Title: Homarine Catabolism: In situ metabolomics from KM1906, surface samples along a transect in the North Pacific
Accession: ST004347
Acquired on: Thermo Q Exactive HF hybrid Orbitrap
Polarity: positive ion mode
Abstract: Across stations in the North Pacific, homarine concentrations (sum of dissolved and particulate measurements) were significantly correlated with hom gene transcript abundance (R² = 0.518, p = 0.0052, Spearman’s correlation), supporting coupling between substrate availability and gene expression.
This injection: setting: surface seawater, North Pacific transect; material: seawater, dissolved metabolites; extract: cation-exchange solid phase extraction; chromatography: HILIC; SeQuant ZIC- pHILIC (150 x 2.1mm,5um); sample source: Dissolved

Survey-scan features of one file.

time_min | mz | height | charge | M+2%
18.79 | 304.900 | 2.6e4 | - | -
18.79 | 188.948 | 1.6e4 | - | -
18.81 | 198.950 | 1.9e4 | - | -
18.84 | 140.126 | 1.6e4 | - | -
18.87 | 120.056 | 4.6e4 | - | -
18.87 | 97.051 | 1.9e4 | - | -
18.87 | 75.094 | 1.8e4 | - | -
18.88 | 70.041 | 2.4e4 | - | -
18.88 | 183.102 | 1.7e4 | - | -
18.90 | 73.077 | 1.7e4 | - | -
18.90 | 212.165 | 1.7e4 | - | -
18.92 | 139.988 | 3.2e4 | - | -
18.92 | 261.144 | 2.0e4 | - | -
18.92 | 176.962 | 1.9e4 | - | -
18.92 | 252.046 | 1.7e4 | - | -
18.93 | 299.943 | 1.9e4 | - | -
18.93 | 159.023 | 1.7e4 | - | -
18.93 | 384.403 | 1.6e4 | - | -
18.95 | 278.903 | 8.7e4 | - | -
18.95 | 136.950 | 6.5e4 | - | -
18.95 | 82.014 | 2.0e4 | - | -
18.95 | 141.091 | 1.6e4 | - | -
18.96 | 294.952 | 4.5e4 | - | -
18.96 | 179.011 | 2.4e4 | - | -
18.96 | 108.081 | 1.6e4 | - | -
19.01 | 244.933 | 2.5e4 | - | -
19.01 | 112.087 | 1.7e4 | - | -
19.03 | 110.061 | 1.7e4 | - | -
19.04 | 200.968 | 2.4e4 | - | -
19.06 | 127.076 | 1.8e4 | - | -
19.07 | 209.154 | 1.7e4 | - | -
19.09 | 227.583 | 1.9e4 | - | -
19.10 | 399.891 | 3.9e4 | - | -
19.10 | 378.863 | 2.4e4 | - | -
19.10 | 211.097 | 1.7e4 | - | -
19.12 | 171.960 | 1.9e4 | - | -
19.13 | 208.935 | 3.6e4 | - | -
19.15 | 457.880 | 2.1e4 | - | -
19.17 | 180.982 | 1.5e4 | - | -
19.18 | 136.950 | 6.9e4 | - | -
19.18 | 239.128 | 1.5e4 | - | -
19.20 | 77.039 | 3.5e4 | - | -
19.20 | 217.950 | 3.0e4 | - | -
19.20 | 89.060 | 1.6e4 | - | -
19.21 | 292.909 | 1.7e4 | - | -
19.23 | 236.898 | 2.2e4 | - | -
19.23 | 214.984 | 1.9e4 | - | -
19.24 | 229.199 | 1.6e4 | - | -
19.26 | 318.939 | 3.4e4 | - | -
19.28 | 379.901 | 1.6e4 | - | -
19.29 | 536.166 | 2.1e4 | - | -
19.29 | 228.105 | 1.9e4 | - | -
19.29 | 294.973 | 1.9e4 | - | -
19.29 | 303.903 | 1.7e4 | - | -
19.29 | 124.097 | 1.6e4 | - | -
19.31 | 230.140 | 2.0e4 | - | -
19.32 | 136.076 | 1.6e4 | - | -
19.34 | 398.913 | 1.7e4 | - | -
19.37 | 462.147 | 1.7e4 | - | -
19.40 | 131.163 | 1.6e4 | - | -
19.42 | 77.039 | 3.5e4 | - | -
19.42 | 165.068 | 2.2e4 | - | -
19.42 | 206.140 | 1.6e4 | - | -
19.43 | 153.077 | 2.0e4 | - | -
19.45 | 380.859 | 1.9e4 | - | -
19.45 | 195.122 | 1.8e4 | - | -
19.45 | 335.945 | 1.6e4 | - | -
19.50 | 353.935 | 1.7e4 | - | -
19.50 | 276.921 | 1.6e4 | - | -
19.53 | 289.249 | 1.7e4 | - | -
19.54 | 234.077 | 6.5e4 | - | -
19.54 | 142.939 | 3.1e4 | - | -
19.54 | 274.994 | 2.3e4 | - | -
19.57 | 338.870 | 1.8e4 | - | -
19.59 | 141.051 | 8.0e4 | - | -
19.59 | 116.002 | 4.6e4 | - | -
19.59 | 404.859 | 1.6e4 | - | -
19.61 | 506.853 | 1.6e4 | - | -
19.64 | 257.968 | 2.0e4 | - | -
19.65 | 279.903 | 1.9e4 | - | -
19.67 | 198.944 | 2.1e4 | - | -
19.67 | 143.049 | 1.8e4 | - | -
19.68 | 124.041 | 4.0e4 | - | -
19.70 | 370.983 | 2.6e4 | - | -
19.70 | 108.045 | 1.7e4 | - | -
19.70 | 198.906 | 1.6e4 | - | -
19.70 | 227.583 | 1.5e4 | - | -
19.72 | 77.039 | 3.6e4 | - | -
19.72 | 70.041 | 1.8e4 | - | -
19.72 | 99.075 | 1.6e4 | - | -
19.76 | 280.900 | 2.7e4 | - | -
19.76 | 453.881 | 2.5e4 | - | -
19.76 | 218.985 | 2.3e4 | - | -
19.78 | 276.921 | 1.6e4 | - | -
19.79 | 73.040 | 1.6e4 | - | -
19.81 | 379.901 | 1.6e4 | - | -
19.86 | 93.041 | 1.7e4 | - | -
19.90 | 373.946 | 2.5e4 | - | -
19.90 | 115.051 | 1.7e4 | - | -
19.92 | 183.102 | 1.6e4 | - | -
